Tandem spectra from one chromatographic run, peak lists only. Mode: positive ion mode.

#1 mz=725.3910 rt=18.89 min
M/Z	height
333.331	0.27
340.041	0.21
351.332	1.00
362.335	0.08
364.204	0.28
365.220	0.16
627.530	0.19
666.642	0.14
707.602	0.37
708.384	0.76

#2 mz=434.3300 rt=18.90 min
M/Z	height
124.999	0.03
184.072	0.03
263.160	0.04
333.238	0.83
334.240	0.16
363.248	0.15
364.251	0.03
403.315	0.06
415.315	0.06
434.329	1.00

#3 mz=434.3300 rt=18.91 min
M/Z	height
333.228	1.00
334.230	0.43
363.234	0.67
364.227	0.30
403.318	0.11
404.314	0.10
415.317	0.15
416.300	0.17

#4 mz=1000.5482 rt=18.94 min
M/Z	height
265.174	0.06
457.178	0.07
475.265	0.17
549.322	1.00
569.308	0.10
741.356	0.45
759.411	0.53
793.420	0.16
833.496	0.45
965.413	0.24

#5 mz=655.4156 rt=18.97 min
M/Z	height
184.074	0.03
259.120	0.13
581.423	0.09
599.352	0.22
637.428	1.00
638.380	0.05

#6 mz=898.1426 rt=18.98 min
M/Z	height
339.974	0.11
524.103	1.00
542.082	0.09
881.060	0.11

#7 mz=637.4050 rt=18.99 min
M/Z	height
188.043	0.03
203.070	0.09
259.133	1.00
260.138	0.02
379.216	0.02
581.351	0.17

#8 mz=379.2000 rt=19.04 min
M/Z	height
195.135	0.05
219.161	0.06
323.131	1.00
333.279	0.06
343.180	0.40
344.233	0.06
347.157	0.35
351.207	0.18
360.272	0.05
361.207	0.46

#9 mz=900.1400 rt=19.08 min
M/Z	height
339.937	0.13
341.921	0.11
524.078	0.84
525.105	0.30
526.080	1.00
526.729	0.04
542.094	0.07
543.119	0.04
544.097	0.11
882.986	0.29

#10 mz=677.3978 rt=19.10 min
M/Z	height
184.015	0.09
617.420	0.77
621.429	0.03
647.379	0.03
659.658	0.07
660.453	1.00

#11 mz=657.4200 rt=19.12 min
M/Z	height
299.347	0.09
341.285	0.10
597.362	0.10
599.247	0.13
601.322	0.16
611.487	0.10
622.534	0.09
627.378	0.28
639.316	1.00
640.304	0.47

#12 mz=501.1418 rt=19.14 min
M/Z	height
340.025	0.05
349.235	0.04
397.302	0.04
398.265	0.03
431.369	0.81
445.304	0.06
465.294	0.06
482.333	0.05
483.544	0.25
484.175	1.00

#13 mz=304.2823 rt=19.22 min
M/Z	height
74.077	0.09
102.077	0.15
122.055	0.34
212.215	0.14
242.226	1.00
247.152	0.14
248.134	0.25
256.243	0.35
286.232	0.26
287.147	0.21

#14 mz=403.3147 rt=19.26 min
M/Z	height
251.146	0.29
303.203	0.10
315.203	0.36
321.215	0.04
329.180	0.02
333.209	1.00
343.198	0.04
347.159	0.09
385.247	0.12

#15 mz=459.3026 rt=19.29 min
M/Z	height
290.061	0.30
311.143	0.26
325.155	0.30
339.208	0.22
366.239	0.31
383.235	1.00
396.257	0.68
403.189	0.65
441.268	0.28
442.292	0.93

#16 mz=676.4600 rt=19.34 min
M/Z	height
184.023	0.70
546.295	0.57
547.305	0.57
564.281	0.21
585.375	0.14
602.370	0.43
603.335	1.00
641.425	0.28
658.403	0.21
659.403	0.92

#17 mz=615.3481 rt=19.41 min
M/Z	height
259.127	0.19
416.268	0.07
541.338	0.07
559.350	0.11
579.370	0.08
580.302	0.13
585.468	0.09
597.374	1.00
598.357	0.54
599.146	0.07

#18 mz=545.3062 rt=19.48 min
M/Z	height
309.103	0.03
323.124	0.05
433.231	0.05
471.236	0.09
485.322	0.14
489.202	0.42
509.208	0.03
517.294	0.05
527.299	1.00
528.345	1.00

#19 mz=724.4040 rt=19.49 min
M/Z	height
361.218	0.28
364.224	1.00
637.380	0.09
668.383	0.08
681.517	0.07
689.435	0.06
690.485	0.10
694.363	0.06
706.469	0.40
707.474	0.34

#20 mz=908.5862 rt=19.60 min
M/Z	height
570.346	0.14
647.482	0.15
648.512	0.52
848.656	0.17
849.643	0.18
872.637	0.13
873.544	0.21
880.815	0.14
890.677	1.00
891.784	0.34

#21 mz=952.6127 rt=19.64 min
M/Z	height
692.565	0.21
816.873	0.11
867.390	0.11
891.823	0.11
892.650	0.15
896.585	0.14
916.553	0.12
917.596	0.13
934.660	0.51
935.709	1.00

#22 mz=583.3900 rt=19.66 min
M/Z	height
219.151	1.00
454.209	0.02
510.131	0.03
526.214	0.11
527.235	0.65
566.341	0.02

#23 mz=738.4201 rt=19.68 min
M/Z	height
378.321	0.28
553.563	0.14
597.508	0.14
604.370	0.44
637.245	0.37
682.420	0.14
702.343	0.17
703.498	0.32
720.501	1.00
721.522	0.60

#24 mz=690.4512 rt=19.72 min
M/Z	height
505.179	0.08
543.312	0.08
561.268	0.88
599.393	0.18
617.292	1.00
655.445	0.06
672.539	0.10
673.464	0.12
681.643	0.24
690.451	0.05

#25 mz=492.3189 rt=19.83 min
M/Z	height
324.148	0.07
421.266	0.15
422.318	0.13
435.239	0.08
436.236	0.36
455.379	0.09
456.355	0.16
474.290	0.23
475.277	1.00
492.320	0.20

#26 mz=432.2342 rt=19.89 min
M/Z	height
289.077	1.00
316.298	0.28
320.879	0.10
330.196	0.09
349.213	0.25
350.212	0.10
361.246	0.14
376.181	0.10
414.276	0.23
415.225	0.60

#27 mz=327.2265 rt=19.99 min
M/Z	height
135.044	0.08
250.966	0.23
271.123	0.35
281.194	0.14
285.277	0.11
291.264	0.06
299.209	0.16
308.261	0.07
309.188	0.79
327.223	1.00

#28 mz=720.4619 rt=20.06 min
M/Z	height
183.982	1.00
535.547	0.19
543.293	0.14
579.561	0.18
599.372	0.25
637.485	0.66
655.474	0.72
684.493	0.38
702.480	0.39
703.463	0.24

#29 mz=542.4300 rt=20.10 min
M/Z	height
195.070	0.36
196.087	0.25
281.145	0.58
282.137	0.70
283.124	0.19
358.199	0.22
359.211	0.39
360.206	0.13
525.334	0.07
542.432	1.00

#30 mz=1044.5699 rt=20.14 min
M/Z	height
289.106	0.13
493.356	0.23
494.300	0.32
495.287	0.23
778.419	0.50
779.422	1.00
858.494	0.14
859.535	0.38
1026.531	0.10
1027.652	0.15

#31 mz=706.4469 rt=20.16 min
M/Z	height
184.013	1.00
184.844	0.04
521.346	0.18
565.593	0.09
577.222	0.62
670.699	0.08
671.547	0.05
676.484	0.05
688.444	0.36
689.507	0.31

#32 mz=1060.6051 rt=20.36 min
M/Z	height
251.178	0.05
265.188	0.05
535.368	0.25
549.383	0.26
777.568	0.05
779.519	0.05
819.448	1.00
833.485	0.97
1042.469	0.07
1043.622	0.23

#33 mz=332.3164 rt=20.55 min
M/Z	height
74.061	0.01
122.040	0.17
240.260	0.08
261.180	0.01
270.220	0.02
271.311	0.01
284.274	0.12
313.243	0.02
314.272	0.12
332.314	1.00

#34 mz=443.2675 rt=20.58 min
M/Z	height
288.294	0.20
289.294	0.05
373.135	0.05
386.284	0.04
387.223	1.00
388.196	0.10
415.184	0.04
424.378	0.05
425.319	0.31
426.308	0.06

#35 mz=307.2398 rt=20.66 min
M/Z	height
145.097	0.16
195.092	0.13
201.136	0.52
249.124	0.02
251.062	1.00
289.216	0.08
290.236	0.03

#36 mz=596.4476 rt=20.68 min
M/Z	height
140.978	0.04
237.068	0.03
281.084	0.19
293.172	0.02
304.227	0.03
337.151	1.00
338.122	0.07
414.216	0.12
578.288	0.08
579.311	0.03

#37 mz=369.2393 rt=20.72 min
M/Z	height
167.057	0.08
169.096	0.08
233.119	0.09
247.137	0.31
257.178	0.08
273.145	0.86
291.153	0.65
313.174	0.86
341.255	0.08
351.223	1.00

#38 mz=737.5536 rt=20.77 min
M/Z	height
263.241	0.24
552.441	0.26
639.577	0.54
679.454	0.17
681.380	0.16
691.582	0.15
701.565	0.34
707.559	0.16
719.435	1.00
720.470	0.97

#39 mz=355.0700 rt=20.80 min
M/Z	height
266.972	0.57
284.999	0.06
297.116	0.10
299.118	0.63
313.178	0.06
319.250	0.16
327.246	0.33
336.279	0.11
337.242	1.00
338.296	0.16

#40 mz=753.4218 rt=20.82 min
M/Z	height
339.939	0.23
361.324	0.42
379.343	1.00
392.274	0.32
393.288	0.32
612.536	0.08
655.558	0.14
735.500	0.51
736.386	0.56
753.420	0.30

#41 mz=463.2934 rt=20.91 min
M/Z	height
333.148	0.03
351.154	0.04
389.191	0.64
389.806	0.02
407.243	1.00
445.263	0.55
445.996	0.03
463.287	0.04

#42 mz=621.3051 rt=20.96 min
M/Z	height
565.249	0.56
566.242	0.15
603.434	0.02
621.306	1.00

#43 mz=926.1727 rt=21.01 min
M/Z	height
339.966	0.08
524.137	0.02
552.131	1.00
570.111	0.10
909.063	0.10

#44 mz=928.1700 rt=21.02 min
M/Z	height
339.980	0.08
341.940	0.07
552.132	0.69
553.159	0.30
554.128	1.00
554.810	0.04
570.121	0.07
571.162	0.03
572.127	0.09
911.040	0.22

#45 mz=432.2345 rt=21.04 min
M/Z	height
279.090	0.14
320.978	0.10
361.291	0.14
362.201	0.09
375.188	0.22
376.164	0.37
403.304	0.24
404.347	0.11
414.236	0.43
415.184	1.00

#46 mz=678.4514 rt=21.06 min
M/Z	height
177.056	1.00
184.013	0.36
184.940	0.02
291.179	0.06
335.291	0.03
618.447	0.10
660.420	0.07
661.468	0.65
678.453	0.06

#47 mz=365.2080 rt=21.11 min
M/Z	height
253.151	0.09
299.202	0.07
308.158	0.09
309.132	1.00
323.099	0.07
327.235	0.09
329.272	0.12
337.171	0.11
347.224	0.59
348.320	0.10

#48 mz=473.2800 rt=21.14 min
M/Z	height
151.115	0.03
163.104	0.03
311.151	0.36
323.153	0.08
365.189	0.02
389.256	1.00
399.222	0.09
403.225	0.02
417.237	0.29
455.290	0.27

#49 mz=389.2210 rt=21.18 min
M/Z	height
129.030	0.25
270.262	0.12
298.296	0.27
315.219	0.49
332.293	0.67
333.201	1.00
361.242	0.09
370.343	0.18
371.232	0.74
372.160	0.11

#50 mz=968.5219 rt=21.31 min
M/Z	height
289.110	0.09
419.200	0.06
573.389	0.20
703.426	1.00
759.484	0.05
817.412	0.13
853.549	0.07
857.560	0.47
950.635	0.21
951.613	0.59

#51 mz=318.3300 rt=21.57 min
M/Z	height
106.086	0.48
107.089	0.15
108.090	0.03
299.312	0.13
300.315	0.03
318.325	1.00

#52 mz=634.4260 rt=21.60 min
M/Z	height
132.973	0.04
177.031	1.00
184.018	0.07
291.177	0.03
491.266	0.03
493.372	0.06
574.397	0.05
615.820	0.03
616.469	0.16
617.419	0.43

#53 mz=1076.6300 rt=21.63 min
M/Z	height
265.235	0.05
266.223	0.03
549.421	0.09
550.367	0.22
551.376	0.12
833.581	0.08
834.498	0.58
835.508	1.00
1058.686	0.12
1059.713	0.15

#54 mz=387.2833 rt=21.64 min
M/Z	height
95.085	0.03
105.069	0.03
233.152	0.05
245.149	0.04
270.277	0.03
327.227	1.00
331.147	0.04
349.213	0.03
351.202	0.04
387.285	0.32

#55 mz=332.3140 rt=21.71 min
M/Z	height
91.054	0.02
118.086	0.01
122.080	0.17
240.267	0.04
270.277	0.01
284.293	0.12
314.304	0.02
332.312	1.00

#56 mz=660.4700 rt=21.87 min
M/Z	height
184.072	1.00
251.126	0.48
252.129	0.44
253.131	0.20
307.188	0.33
308.191	0.48
309.194	0.27
400.180	0.15
401.182	0.16
513.307	0.11

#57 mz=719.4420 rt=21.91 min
M/Z	height
368.117	0.03
478.116	0.06
488.210	0.20
516.218	0.12
534.169	0.20
544.278	1.00
544.895	0.04
590.182	0.06
600.376	0.21
656.412	0.10

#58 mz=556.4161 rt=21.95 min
M/Z	height
197.032	0.04
241.038	0.05
270.214	0.13
297.128	1.00
304.255	0.04
374.207	0.10
415.237	0.07
538.320	0.06
539.476	0.08
556.410	0.10

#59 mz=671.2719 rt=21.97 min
M/Z	height
521.404	0.03
537.352	0.05
573.513	0.05
610.302	0.02
615.352	0.06
636.151	1.00
641.384	0.04
653.224	0.35
654.213	0.59
655.077	0.03

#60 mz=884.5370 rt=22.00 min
M/Z	height
510.090	0.53
511.181	0.11
623.551	0.13
624.614	1.00
625.566	0.25
699.480	0.13
797.472	0.21
865.941	0.14
866.610	0.51
867.510	0.26

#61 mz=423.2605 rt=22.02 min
M/Z	height
323.203	0.02
353.209	0.04
363.181	1.00
363.864	0.04
367.204	0.29
387.337	0.05
405.317	0.24

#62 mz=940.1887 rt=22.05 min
M/Z	height
339.927	0.08
538.128	0.02
566.092	1.00
566.832	0.03
584.091	0.11
923.018	0.11

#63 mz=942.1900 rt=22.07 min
M/Z	height
340.056	0.08
341.062	0.03
341.959	0.04
566.164	0.64
567.188	0.26
568.180	1.00
584.131	0.07
585.158	0.03
586.188	0.13
925.106	0.23

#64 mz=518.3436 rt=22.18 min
M/Z	height
262.226	0.52
445.266	0.12
459.264	0.10
461.392	0.11
462.334	0.24
472.359	0.19
483.355	0.13
488.566	0.09
500.467	1.00
501.337	0.28

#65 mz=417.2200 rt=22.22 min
M/Z	height
129.040	0.17
297.109	0.08
311.106	0.08
347.148	0.07
361.129	1.00
361.737	0.05
375.163	0.06
389.233	0.83
399.245	0.22
417.219	0.07

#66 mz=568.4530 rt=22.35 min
M/Z	height
195.065	0.21
281.115	0.40
309.175	0.07
342.097	0.05
358.208	0.94
359.275	0.03
386.284	0.06
550.421	0.25
551.432	0.14
568.459	1.00

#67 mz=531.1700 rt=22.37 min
M/Z	height
389.299	0.35
390.294	0.53
419.247	0.17
469.243	0.30
474.291	0.25
475.271	1.00
487.229	0.40
512.369	0.18
513.563	0.95
514.204	0.97

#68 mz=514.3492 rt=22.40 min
M/Z	height
270.247	0.24
271.307	0.05
288.292	0.06
385.249	0.07
399.340	0.06
441.261	1.00
443.425	0.12
444.356	0.05
496.397	0.15
497.286	0.40

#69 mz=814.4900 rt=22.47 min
M/Z	height
184.004	0.05
549.293	0.46
573.285	0.08
627.558	0.04
628.577	0.06
629.564	1.00
699.339	0.04
754.585	0.04
796.669	0.16
797.507	0.66

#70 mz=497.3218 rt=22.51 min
M/Z	height
184.017	0.06
367.273	0.06
381.257	0.13
441.218	1.00
442.200	0.14
451.285	0.13
459.241	0.06
461.266	0.11
479.310	0.78
480.369	0.18

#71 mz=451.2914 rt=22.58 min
M/Z	height
351.186	0.10
381.202	0.20
395.233	0.02
415.316	1.00
416.344	0.02
421.283	0.04
433.299	0.08
434.331	0.03
451.290	0.12

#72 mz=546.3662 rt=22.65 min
M/Z	height
177.032	0.08
249.064	0.07
278.064	0.03
403.267	0.03
487.282	0.04
490.221	0.03
510.493	0.02
511.465	0.03
528.445	0.20
529.403	1.00

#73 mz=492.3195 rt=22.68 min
M/Z	height
419.234	0.03
435.255	0.06
436.225	0.40
454.286	0.29
456.364	0.05
474.342	0.22
475.267	1.00
475.924	0.04
483.296	0.04
484.006	0.03

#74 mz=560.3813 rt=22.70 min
M/Z	height
243.176	0.07
291.285	0.07
343.116	0.19
417.223	0.22
419.345	0.08
489.338	0.07
490.384	0.15
525.328	0.11
542.324	0.38
543.372	1.00

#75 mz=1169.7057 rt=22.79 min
M/Z	height
518.540	0.10
536.620	0.34
554.551	0.06
698.551	0.46
716.633	0.14
860.682	0.27
878.708	0.07
1133.299	0.07
1151.734	1.00
1152.752	0.11

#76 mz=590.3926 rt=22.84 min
M/Z	height
132.084	0.11
177.029	0.19
392.272	0.05
447.149	0.05
449.307	0.03
534.262	0.03
555.396	0.06
560.221	0.06
572.426	0.16
573.424	1.00

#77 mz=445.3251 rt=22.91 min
M/Z	height
288.223	0.03
345.204	1.00
346.227	0.05
389.207	0.13
415.282	0.12
427.288	0.18
429.069	0.06
445.325	0.47

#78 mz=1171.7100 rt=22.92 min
M/Z	height
536.778	0.07
537.603	0.14
538.685	0.11
699.706	0.16
700.655	0.11
862.631	0.16
871.433	0.07
1085.188	0.06
1136.745	0.07
1153.761	1.00

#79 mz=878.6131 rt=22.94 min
M/Z	height
282.974	0.09
536.495	0.28
554.543	0.04
618.587	0.03
619.512	0.38
693.661	0.05
791.506	0.04
843.637	0.04
860.602	1.00
861.669	0.08

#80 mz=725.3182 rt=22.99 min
M/Z	height
351.364	0.23
364.358	0.10
365.331	0.09
627.562	0.14
665.542	0.22
666.513	0.12
690.342	0.11
707.436	0.16
708.374	1.00
717.196	0.05

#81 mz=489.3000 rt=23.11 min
M/Z	height
400.960	0.22
415.234	0.07
419.331	0.03
433.230	0.48
443.377	0.03
446.274	0.03
451.290	0.95
453.288	1.00
471.330	0.27
472.296	0.07

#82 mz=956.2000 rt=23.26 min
M/Z	height
340.013	0.06
341.976	0.03
580.165	0.63
581.215	0.26
582.172	1.00
598.204	0.07
599.175	0.04
600.152	0.13
938.606	0.08
939.313	0.11

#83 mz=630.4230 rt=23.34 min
M/Z	height
155.022	0.06
172.087	0.28
341.290	0.07
342.287	0.05
347.232	0.09
403.229	0.45
459.281	1.00
574.403	0.09
612.448	0.09
613.404	0.41

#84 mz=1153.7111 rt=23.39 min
M/Z	height
520.522	0.25
682.650	0.25
844.663	0.20
846.736	0.14
862.654	0.19
1084.219	0.10
1134.839	0.13
1135.777	1.00
1136.708	0.17
1153.725	0.21

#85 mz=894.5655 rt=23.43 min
M/Z	height
543.296	0.05
597.302	0.06
653.250	0.42
691.342	0.12
709.297	1.00
747.420	0.23
765.341	0.93
803.462	0.09
821.331	0.07
859.556	0.06

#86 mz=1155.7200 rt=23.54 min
M/Z	height
466.354	0.14
467.193	0.11
691.613	0.11
1043.320	0.09
1079.206	0.09
1095.879	0.24
1120.883	0.17
1137.286	0.25
1137.945	0.72
1138.740	1.00

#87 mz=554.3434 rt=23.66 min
M/Z	height
210.993	0.05
270.221	0.13
295.150	0.49
304.284	0.09
344.176	0.12
372.213	0.09
413.254	0.07
498.293	0.11
536.498	0.22
537.320	1.00

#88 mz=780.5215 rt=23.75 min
M/Z	height
183.989	0.40
392.335	0.33
595.630	0.34
639.562	0.37
674.302	0.63
675.024	0.62
737.513	0.19
744.744	0.17
762.493	1.00
763.345	0.36

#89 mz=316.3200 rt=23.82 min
M/Z	height
260.142	0.02
270.258	0.05
296.332	0.04
297.267	0.26
298.292	0.50
316.323	1.00

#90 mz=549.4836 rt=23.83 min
M/Z	height
135.061	0.05
211.150	0.06
219.135	0.06
237.198	0.29
239.190	0.17
265.213	0.13
293.215	0.05
475.463	0.07
540.937	0.35
549.475	1.00

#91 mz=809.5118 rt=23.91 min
M/Z	height
184.066	0.07
417.433	0.05
435.528	0.10
549.494	0.35
623.532	0.14
624.535	1.00
749.601	0.17
773.549	0.04
791.579	0.20
792.496	0.20

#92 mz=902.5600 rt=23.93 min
M/Z	height
642.566	0.25
699.602	0.07
717.707	0.14
748.881	0.07
817.794	0.08
842.557	0.07
866.588	0.23
868.693	0.07
884.663	1.00
885.700	0.30

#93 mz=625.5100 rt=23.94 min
M/Z	height
239.165	0.11
281.113	0.30
313.247	0.52
314.253	0.58
315.267	0.20
337.175	1.00
338.180	0.36
339.255	0.28
341.272	0.22
368.338	0.17

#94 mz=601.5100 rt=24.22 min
M/Z	height
203.139	0.04
204.146	0.03
269.208	0.06
270.205	0.08
271.202	0.03
313.270	0.64
314.260	1.00
315.251	0.47
344.260	0.03
601.513	0.04

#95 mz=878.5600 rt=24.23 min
M/Z	height
183.995	0.19
286.914	0.15
594.449	0.10
693.471	0.34
749.508	0.20
834.561	0.12
842.571	0.17
844.575	0.11
860.565	1.00
861.651	0.35

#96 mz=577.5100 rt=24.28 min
M/Z	height
237.170	0.30
238.179	0.29
239.186	0.57
247.199	0.25
265.235	1.00
266.221	0.37
267.230	0.24
321.254	0.36
503.465	0.36
559.420	0.61

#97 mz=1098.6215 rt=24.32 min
M/Z	height
289.129	0.12
549.345	0.33
573.323	0.09
741.383	0.04
793.453	0.08
833.471	1.00
857.463	0.37
909.520	0.10
983.548	0.09
1081.615	0.10

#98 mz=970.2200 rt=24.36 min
M/Z	height
339.963	0.07
340.960	0.02
342.052	0.03
594.205	0.68
595.206	0.25
596.170	1.00
612.194	0.08
613.207	0.04
614.186	0.15
953.157	0.15

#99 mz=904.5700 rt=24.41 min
M/Z	height
286.918	0.38
622.493	0.07
640.542	0.10
646.487	0.11
648.514	0.10
868.525	0.12
875.588	0.14
886.563	1.00
887.586	0.34
904.561	0.55

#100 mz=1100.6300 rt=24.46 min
M/Z	height
289.084	0.15
549.337	0.16
550.326	0.31
551.383	0.17
834.513	0.62
835.491	1.00
858.510	0.25
859.457	0.41
985.566	0.21
1083.659	0.18

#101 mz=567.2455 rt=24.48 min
M/Z	height
211.170	0.18
322.014	0.18
550.183	1.00

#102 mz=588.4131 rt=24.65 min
M/Z	height
132.074	1.00
313.213	0.31
314.226	0.23
341.281	0.05
342.281	0.06
392.327	0.09
532.329	0.07
570.429	0.17
571.315	0.25
588.418	0.14

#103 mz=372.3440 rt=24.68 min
M/Z	height
129.065	0.41
270.254	1.00
271.215	0.05
283.229	0.37
316.253	0.03
355.258	0.03
372.342	0.75

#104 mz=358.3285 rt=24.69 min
M/Z	height
87.070	0.07
148.068	0.02
270.283	0.02
272.248	0.22
283.311	0.02
298.280	0.57
299.347	0.02
302.141	0.07
340.243	0.08
358.326	1.00

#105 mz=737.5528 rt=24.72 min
M/Z	height
184.071	0.28
263.282	0.55
301.197	0.32
319.198	0.27
475.263	1.00
552.469	0.43
583.534	0.33
601.594	0.70
719.476	0.80
720.426	0.38

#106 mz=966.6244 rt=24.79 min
M/Z	height
259.174	0.23
639.434	0.32
785.495	0.39
803.416	0.58
819.453	0.18
841.560	1.00
859.487	0.53
897.607	0.96
915.652	0.22
931.605	0.52

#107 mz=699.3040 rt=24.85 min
M/Z	height
519.540	0.02
565.405	0.04
573.338	0.03
601.485	0.02
643.388	0.02
664.252	1.00
669.563	0.02
681.603	0.18
682.289	0.40

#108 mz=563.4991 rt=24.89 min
M/Z	height
225.168	0.04
233.161	0.06
239.170	0.17
251.184	0.28
265.208	0.08
307.226	0.05
489.447	0.07
507.334	0.05
545.389	0.05
563.493	1.00

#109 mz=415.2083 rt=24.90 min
M/Z	height
91.048	0.03
119.042	1.00
126.978	0.07
133.024	0.05
247.084	0.03
277.077	0.08
279.080	0.03
295.082	0.27
359.216	0.04
397.300	0.12

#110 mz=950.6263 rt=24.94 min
M/Z	height
417.340	0.15
475.370	0.15
690.576	0.28
765.470	0.12
821.611	0.14
890.695	0.27
904.439	0.11
915.694	0.24
932.641	0.75
933.772	1.00

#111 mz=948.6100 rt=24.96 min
M/Z	height
651.323	0.04
679.478	0.04
688.540	0.07
707.360	0.04
763.390	0.15
801.548	0.05
819.484	0.18
913.607	0.07
930.584	0.10
931.727	1.00

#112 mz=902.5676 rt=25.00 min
M/Z	height
483.426	0.06
492.293	0.06
642.587	0.10
727.476	0.06
761.678	0.07
843.799	0.08
866.592	0.22
884.643	1.00
885.758	0.16
886.625	0.08

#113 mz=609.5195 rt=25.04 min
M/Z	height
155.040	0.17
169.085	0.17
225.172	0.34
263.254	0.22
281.217	1.00
293.292	0.19
355.042	0.18
369.267	0.22
553.404	0.20
591.399	0.26

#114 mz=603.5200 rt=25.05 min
M/Z	height
163.079	0.20
239.167	0.25
240.172	0.20
265.213	0.28
289.211	0.18
290.219	0.23
345.265	0.59
346.250	1.00
347.261	0.32
528.509	0.19

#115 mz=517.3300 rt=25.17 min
M/Z	height
404.220	0.06
405.209	0.06
459.370	0.11
460.306	0.79
461.253	1.00
461.916	0.04

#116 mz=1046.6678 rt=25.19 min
M/Z	height
272.195	1.00
339.321	0.36
575.502	0.37
627.350	0.36
957.588	0.36
986.584	0.34
1002.666	0.38
1011.614	0.66
1028.575	0.91
1029.602	0.35

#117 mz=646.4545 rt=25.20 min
M/Z	height
132.084	1.00
184.117	0.14
586.371	0.12
590.430	0.33
610.646	0.29
611.554	0.12
627.649	0.19
628.493	0.95
629.463	0.64
637.630	0.20

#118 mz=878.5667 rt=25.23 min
M/Z	height
510.464	0.20
568.388	0.14
603.639	0.24
605.585	0.13
737.628	0.16
825.918	0.16
834.565	0.13
842.587	0.12
860.637	1.00
861.603	0.23

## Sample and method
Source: Homo sapiens
Acquired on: LTQ Orbitrap Velos
Preparation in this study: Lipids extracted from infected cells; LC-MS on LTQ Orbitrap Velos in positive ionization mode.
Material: cells
Time: 60 h post-infection
Dose: MOI 5
Method: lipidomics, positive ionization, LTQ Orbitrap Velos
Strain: 2B4
Treatment: icSARS-CoV delta ORF6 mutant infection
Study: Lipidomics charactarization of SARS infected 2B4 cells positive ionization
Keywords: proteomics
MassIVE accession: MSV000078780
